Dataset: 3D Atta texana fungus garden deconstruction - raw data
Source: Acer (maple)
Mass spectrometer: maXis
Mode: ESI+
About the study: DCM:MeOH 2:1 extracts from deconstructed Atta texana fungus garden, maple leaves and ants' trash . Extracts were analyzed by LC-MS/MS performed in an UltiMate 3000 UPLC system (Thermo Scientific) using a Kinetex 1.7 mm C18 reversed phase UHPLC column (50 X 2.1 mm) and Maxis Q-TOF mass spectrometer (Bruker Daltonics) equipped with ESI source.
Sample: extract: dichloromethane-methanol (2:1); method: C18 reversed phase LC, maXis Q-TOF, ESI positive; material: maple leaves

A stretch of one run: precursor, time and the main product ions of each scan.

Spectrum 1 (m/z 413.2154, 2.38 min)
peak 109.0257 3
peak 116.9716 4
peak 126.0526 3
peak 147.0393 4
peak 151.0760 4
peak 153.0181 4
peak 179.0320 12
peak 179.1428 3
peak 187.1294 3
peak 203.0532 37
peak 204.0575 6
peak 207.0271 28
peak 208.0301 5
peak 208.0518 4
peak 217.0073 7
peak 231.1028 8
peak 235.0235 33
peak 237.0224 5
peak 244.0764 4
peak 250.1115 5
peak 253.0329 100
peak 254.0400 11
peak 255.0357 3
peak 299.1179 4
peak 411.1624 42
peak 413.2160 86

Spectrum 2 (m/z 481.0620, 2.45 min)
peak 109.0275 15
peak 153.0171 46
peak 177.0559 20
peak 191.0301 14
peak 193.0154 22
peak 219.0289 27
peak 221.0049 12
peak 221.0421 11
peak 231.0266 23
peak 235.0226 74
peak 245.0104 31
peak 246.0113 9
peak 247.0252 22
peak 249.0429 14
peak 263.0202 30
peak 273.0013 43
peak 274.0122 15
peak 275.0186 29
peak 277.0324 18
peak 291.0164 21
peak 300.9936 18
peak 303.0109 12
peak 305.0322 10
peak 319.0067 18
peak 321.0209 9
peak 337.0187 100
peak 338.0190 16
peak 481.0604 27

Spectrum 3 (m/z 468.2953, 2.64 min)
peak 96.0834 3
peak 105.0673 4
peak 107.0837 4
peak 119.0860 6
peak 121.1018 4
peak 123.0825 5
peak 127.0376 5
peak 133.1002 12
peak 137.0972 7
peak 145.0503 4
peak 153.0182 100
peak 154.0238 10
peak 157.1018 5
peak 171.1157 5
peak 173.1315 5
peak 175.1091 6
peak 187.1486 4
peak 189.1624 4
peak 213.1633 50
peak 214.1666 8
peak 231.1735 51
peak 232.1770 15
peak 249.1854 37
peak 250.1826 5
peak 317.0870 10
peak 411.2357 60
peak 412.2418 12
peak 468.2899 9

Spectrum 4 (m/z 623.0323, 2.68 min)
peak 289.9432 6
peak 291.9368 4
peak 331.9532 11
peak 351.9587 7
peak 353.9556 5
peak 373.9616 4
peak 393.9688 22
peak 413.9769 14
peak 415.9716 15
peak 455.9876 17
peak 457.9819 6
peak 475.9929 20
peak 477.9884 39
peak 478.9852 4
peak 540.0051 98
peak 541.0094 12
peak 558.0165 31
peak 559.0205 4
peak 623.0318 100

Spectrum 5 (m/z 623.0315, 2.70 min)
peak 269.9381 4
peak 287.9478 5
peak 289.9437 7
peak 290.9263 4
peak 331.9525 12
peak 333.9492 5
peak 351.9603 8
peak 353.9549 4
peak 373.9633 4
peak 393.9704 22
peak 413.9768 13
peak 415.9714 12
peak 455.9876 20
peak 457.9826 7
peak 475.9933 20
peak 477.9893 36
peak 478.9858 5
peak 540.0056 100
peak 541.0082 12
peak 558.0154 37
peak 623.0312 97

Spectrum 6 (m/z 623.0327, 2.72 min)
peak 153.0171 4
peak 287.9475 4
peak 289.9430 6
peak 329.9564 4
peak 331.9532 10
peak 351.9582 8
peak 353.9556 4
peak 393.9710 18
peak 395.9676 4
peak 413.9768 12
peak 415.9715 14
peak 455.9882 18
peak 457.9847 5
peak 475.9935 21
peak 477.9887 35
peak 478.9885 6
peak 540.0055 95
peak 541.0094 13
peak 558.0175 32
peak 623.0315 100

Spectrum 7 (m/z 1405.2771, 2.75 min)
peak 153.0180 33
peak 299.0757 19
peak 317.0869 4
peak 469.0961 100
peak 470.1000 22
peak 471.1018 5

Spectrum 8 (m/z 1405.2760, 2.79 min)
peak 153.0178 34
peak 299.0754 18
peak 317.0862 3
peak 451.0852 3
peak 469.0964 100
peak 470.1003 23
peak 471.1029 5

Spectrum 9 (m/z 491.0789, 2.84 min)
peak 109.0341 4
peak 135.0461 6
peak 136.0744 3
peak 140.0716 4
peak 143.0331 6
peak 145.0300 10
peak 153.0184 87
peak 154.0209 13
peak 154.0864 4
peak 163.0385 100
peak 164.0421 8
peak 165.0650 4
peak 201.0523 4
peak 201.0928 4
peak 208.9754 4
peak 233.1235 4
peak 257.0943 5
peak 263.0181 4
peak 270.1333 3
peak 299.1035 4
peak 309.0614 27
peak 310.0598 5
peak 315.1266 12
peak 316.1399 5
peak 317.1114 18
peak 318.1172 10
peak 319.1271 6
peak 491.0799 28

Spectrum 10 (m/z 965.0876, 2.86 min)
peak 153.0188 41
peak 261.0387 22
peak 275.0201 11
peak 276.0243 11
peak 277.0300 10
peak 302.0068 7
peak 303.0162 25
peak 335.0017 9
peak 337.0189 46
peak 339.0305 9
peak 361.0146 13
peak 427.0270 39
peak 428.0306 15
peak 453.0087 100
peak 454.0110 25
peak 455.0125 9
peak 459.0576 13
peak 463.0495 24
peak 469.0287 11
peak 470.0415 8
peak 471.0208 15
peak 481.0625 13
peak 485.0345 58
peak 639.0604 17
peak 640.0679 10
peak 651.0778 8
peak 791.0592 7
peak 965.0907 22

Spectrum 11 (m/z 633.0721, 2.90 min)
peak 127.0392 5
peak 153.0187 100
peak 154.0233 5
peak 167.0337 3
peak 235.0275 3
peak 245.0073 4
peak 291.0100 4
peak 297.0567 6
peak 319.0113 11
peak 337.0195 24
peak 445.0428 5
peak 463.0550 6
peak 633.0703 5

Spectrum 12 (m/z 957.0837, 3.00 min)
peak 153.0184 27
peak 193.0111 4
peak 221.0079 13
peak 239.0181 4
peak 259.0206 4
peak 275.0178 6
peak 277.0336 100
peak 278.0396 14
peak 279.0402 5
peak 303.0145 18
peak 304.0176 4
peak 319.0055 4
peak 321.0230 6
peak 337.0202 23
peak 338.0207 3
peak 339.0350 9
peak 449.0375 6
peak 477.0293 15
peak 495.0437 3
peak 955.1076 5
peak 957.0851 17

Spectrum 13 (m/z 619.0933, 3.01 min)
peak 153.0180 100
peak 154.0210 9
peak 269.9372 3
peak 289.9418 4
peak 303.0495 33
peak 304.0539 4
peak 331.9546 7
peak 351.9601 5
peak 393.9715 12
peak 413.9763 9
peak 415.9728 12
peak 455.9878 13
peak 457.9869 4
peak 475.9938 14
peak 477.9903 24
peak 540.0066 63
peak 541.0073 5
peak 558.0167 21

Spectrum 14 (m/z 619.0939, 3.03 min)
peak 153.0182 100
peak 154.0214 7
peak 289.9427 4
peak 303.0500 18
peak 331.9532 5
peak 351.9592 4
peak 393.9705 11
peak 413.9750 7
peak 415.9722 7
peak 455.9870 11
peak 457.9851 3
peak 475.9926 11
peak 477.9889 17
peak 540.0059 49
peak 541.0072 5
peak 558.0168 18

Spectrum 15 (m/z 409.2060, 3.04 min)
peak 103.0407 28
peak 111.0407 15
peak 120.0780 14
peak 127.0736 16
peak 129.0556 95
peak 130.0599 14
peak 133.0633 16
peak 134.1004 21
peak 137.0535 16
peak 145.0560 25
peak 147.0643 42
peak 150.1340 14
peak 153.0206 100
peak 164.0773 20
peak 165.0557 24
peak 173.1316 20
peak 181.0491 23
peak 181.0875 31
peak 181.1584 25
peak 193.1161 19
peak 199.1280 17
peak 209.1514 17
peak 227.1724 30
peak 231.1221 20
peak 247.1290 14
peak 259.0156 16
peak 261.0586 23
peak 311.1423 14

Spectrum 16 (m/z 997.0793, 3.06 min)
peak 109.0276 13
peak 153.0157 10
peak 260.0291 11
peak 275.0162 15
peak 276.0260 18
peak 277.0322 20
peak 300.9980 17
peak 302.0048 31
peak 303.0117 55
peak 319.0071 22
peak 337.0177 100
peak 338.0218 18
peak 383.0041 21
peak 410.9929 16
peak 438.9928 47
peak 439.9946 11
peak 441.0057 12
peak 457.0023 16
peak 459.0175 17
peak 463.0479 43
peak 466.9878 10
peak 484.9976 35
peak 486.0001 16
peak 491.0441 83
peak 492.0448 19
peak 499.0105 13
peak 517.0228 20
peak 997.0722 52

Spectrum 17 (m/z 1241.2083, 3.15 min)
peak 153.0179 88
peak 154.0215 6
peak 299.0757 13
peak 305.0280 100
peak 306.0320 16
peak 451.0860 24
peak 452.0892 6
peak 469.0974 6
peak 603.0944 7
peak 621.1069 25
peak 622.0247 5
peak 622.1121 8

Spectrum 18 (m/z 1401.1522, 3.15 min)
peak 153.0170 4
peak 305.0291 3
peak 319.0074 7
peak 337.0183 26
peak 338.0204 3
peak 763.0416 7
peak 781.0494 100
peak 782.0542 42
peak 783.0575 11

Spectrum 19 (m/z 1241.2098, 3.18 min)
peak 129.0562 5
peak 153.0186 100
peak 154.0233 12
peak 205.0500 3
peak 233.0421 4
peak 237.0398 5
peak 261.0420 3
peak 265.0334 6
peak 277.0369 4
peak 279.0529 13
peak 297.0597 11
peak 298.0612 6
peak 299.0751 10
peak 303.0126 5
peak 303.0483 36
peak 304.0528 12
peak 305.0290 62
peak 306.0319 13
peak 315.0693 64
peak 316.0743 12
peak 451.0832 16
peak 452.0942 4
peak 469.0972 7
peak 603.0931 5
peak 621.1099 17
peak 622.0309 22
peak 622.1058 4
peak 623.0317 4

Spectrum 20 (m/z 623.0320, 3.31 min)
peak 153.0178 6
peak 269.9366 4
peak 289.9432 6
peak 291.9394 4
peak 329.9570 4
peak 331.9535 12
peak 333.9476 4
peak 351.9598 7
peak 353.9556 4
peak 355.1728 4
peak 373.9640 5
peak 393.9703 20
peak 395.9676 4
peak 413.9776 13
peak 415.9714 11
peak 455.9886 19
peak 457.9811 5
peak 475.9927 23
peak 477.9890 37
peak 540.0046 95
peak 541.0077 11
peak 558.0162 33
peak 623.0312 100

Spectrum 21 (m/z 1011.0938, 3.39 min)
peak 211.1709 15
peak 276.0235 20
peak 277.0328 30
peak 300.9966 26
peak 302.0053 45
peak 303.0122 45
peak 319.0088 30
peak 337.0173 100
peak 338.0227 16
peak 351.0370 34
peak 367.0077 18
peak 383.0035 38
peak 407.0253 19
peak 410.9981 35
peak 427.0288 16
peak 438.9930 73
peak 439.9966 18
peak 445.0414 15
peak 453.0109 25
peak 455.0246 16
peak 463.0525 51
peak 471.0161 16
peak 481.0028 30
peak 484.9998 22
peak 491.0464 37
peak 499.0142 60
peak 505.0594 59
peak 1011.0931 68

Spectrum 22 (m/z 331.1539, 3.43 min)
peak 119.0493 14
peak 129.0682 22
peak 137.0591 100
peak 138.0632 14
peak 151.0741 45
peak 157.0633 15
peak 163.0776 15
peak 167.0830 30
peak 174.0629 14
peak 189.0913 26
peak 193.1005 23
peak 195.0798 55
peak 197.0964 14
peak 210.0713 14
peak 212.0832 30
peak 221.0594 24
peak 221.0979 27
peak 223.0721 31
peak 225.0892 33
peak 226.0986 21
peak 227.1058 70
peak 228.1105 23
peak 253.0831 62
peak 253.1213 43
peak 254.0910 23
peak 255.1003 31
peak 267.0991 25
peak 285.1090 23

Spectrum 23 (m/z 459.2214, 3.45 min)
peak 95.0829 3
peak 105.0689 3
peak 119.0862 7
peak 127.0399 4
peak 133.1021 23
peak 135.1172 5
peak 143.0338 3
peak 147.0430 7
peak 153.0181 100
peak 154.0226 6
peak 171.0298 5
peak 175.1481 43
peak 176.1499 6
peak 197.0057 5
peak 221.0482 5
peak 245.0472 3
peak 265.1156 3
peak 299.0782 8

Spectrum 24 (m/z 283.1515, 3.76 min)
peak 95.0840 3
peak 98.9753 6
peak 116.0626 3
peak 121.0351 3
peak 136.9951 3
peak 143.0391 3
peak 153.0190 46
peak 154.0170 4
peak 160.0155 3
peak 168.0782 3
peak 187.0062 3
peak 195.0180 3
peak 197.1267 3
peak 205.0779 3
peak 225.1109 3
peak 227.0997 3
peak 233.1105 5
peak 243.0918 3
peak 251.1258 88
peak 252.1280 8
peak 253.1202 3
peak 255.0155 4
peak 263.1298 3
peak 283.1501 100

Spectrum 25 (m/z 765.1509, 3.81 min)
peak 111.0441 6
peak 147.0455 6
peak 153.0182 100
peak 154.0207 12
peak 163.0392 21
peak 164.0422 7
peak 191.1040 6
peak 205.0073 5
peak 219.0670 8
peak 223.0250 10
peak 263.0548 8
peak 273.0393 16
peak 287.0534 22
peak 289.0349 13
peak 299.0761 31
peak 303.0509 12
peak 305.0325 12
peak 313.0347 5
peak 315.0499 64
peak 316.0541 21
peak 333.0617 14
peak 369.0600 16
peak 370.0624 5
peak 383.0790 6
peak 399.1949 5
peak 425.0991 5
peak 443.0899 14
peak 763.1728 10

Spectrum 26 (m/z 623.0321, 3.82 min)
peak 125.9916 5
peak 269.9392 4
peak 287.9467 5
peak 289.9440 9
peak 290.9288 4
peak 291.9411 4
peak 311.9461 4
peak 329.9587 4
peak 331.9534 12
peak 333.9523 5
peak 351.9598 9
peak 353.9543 6
peak 371.9672 3
peak 391.9743 3
peak 393.9705 22
peak 395.9668 5
peak 411.9822 4
peak 413.9753 16
peak 415.9731 13
peak 455.9871 21
peak 457.9813 6
peak 475.9942 26
peak 477.9893 39
peak 478.9871 4
peak 540.0057 100
peak 541.0098 12
peak 558.0164 33
peak 623.0311 88

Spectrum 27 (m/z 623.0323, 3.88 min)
peak 289.9421 6
peak 290.9295 4
peak 291.9393 4
peak 329.9602 4
peak 331.9543 11
peak 351.9583 7
peak 353.9546 6
peak 393.9706 19
peak 413.9754 12
peak 415.9726 11
peak 455.9861 17
peak 457.9834 5
peak 475.9939 21
peak 477.9880 28
peak 478.9898 4
peak 540.0062 100
peak 541.0079 11
peak 558.0150 30
peak 559.0167 4
peak 623.0311 94

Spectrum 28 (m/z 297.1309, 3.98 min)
peak 95.0839 4
peak 137.0617 4
peak 139.0778 4
peak 150.0980 5
peak 151.0738 6
peak 153.0181 100
peak 154.0216 5
peak 177.0891 7
peak 178.0762 5
peak 181.1389 4
peak 186.1819 4
peak 191.0681 4
peak 202.1069 4
peak 203.1766 5
peak 207.0293 4
peak 209.9801 3
peak 213.0129 4
peak 221.0402 4
peak 221.1108 10
peak 225.0509 4
peak 233.0554 4
peak 243.0916 4
peak 248.1056 3
peak 279.1220 27
peak 280.1269 14
peak 282.2856 3
peak 289.0321 3
peak 289.1015 5

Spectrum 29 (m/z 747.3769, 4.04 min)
peak 132.1015 2
peak 137.0600 2
peak 153.0201 5
peak 179.1080 2
peak 191.0687 3
peak 208.0990 1
peak 235.0997 2
peak 241.1010 1
peak 245.0415 1
peak 267.1593 1
peak 287.0519 2
peak 299.0855 1
peak 327.1234 2
peak 329.1185 2
peak 478.2993 1
peak 487.2097 4
peak 488.1968 2
peak 501.2267 5
peak 517.1751 1
peak 518.1748 2
peak 586.3178 2
peak 587.3657 2
peak 622.0333 2
peak 664.0247 1
peak 715.3546 3
peak 729.3583 3
peak 745.3547 2
peak 747.3761 100

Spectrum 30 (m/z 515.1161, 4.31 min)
peak 107.0860 5
peak 137.0580 6
peak 147.0830 5
peak 153.0193 6
peak 159.0054 28
peak 161.0986 6
peak 161.1297 6
peak 184.0900 5
peak 185.0994 6
peak 227.0479 7
peak 231.0990 5
peak 246.0409 7
peak 253.0793 5
peak 271.0424 18
peak 283.0844 6
peak 305.1709 5
peak 312.1491 7
peak 319.1564 6
peak 321.0576 33
peak 323.0653 8
peak 363.0714 26
peak 389.0591 11
peak 407.0570 100
peak 408.0612 16
peak 409.0681 6
peak 435.2919 6
peak 445.0927 5
peak 513.2611 9
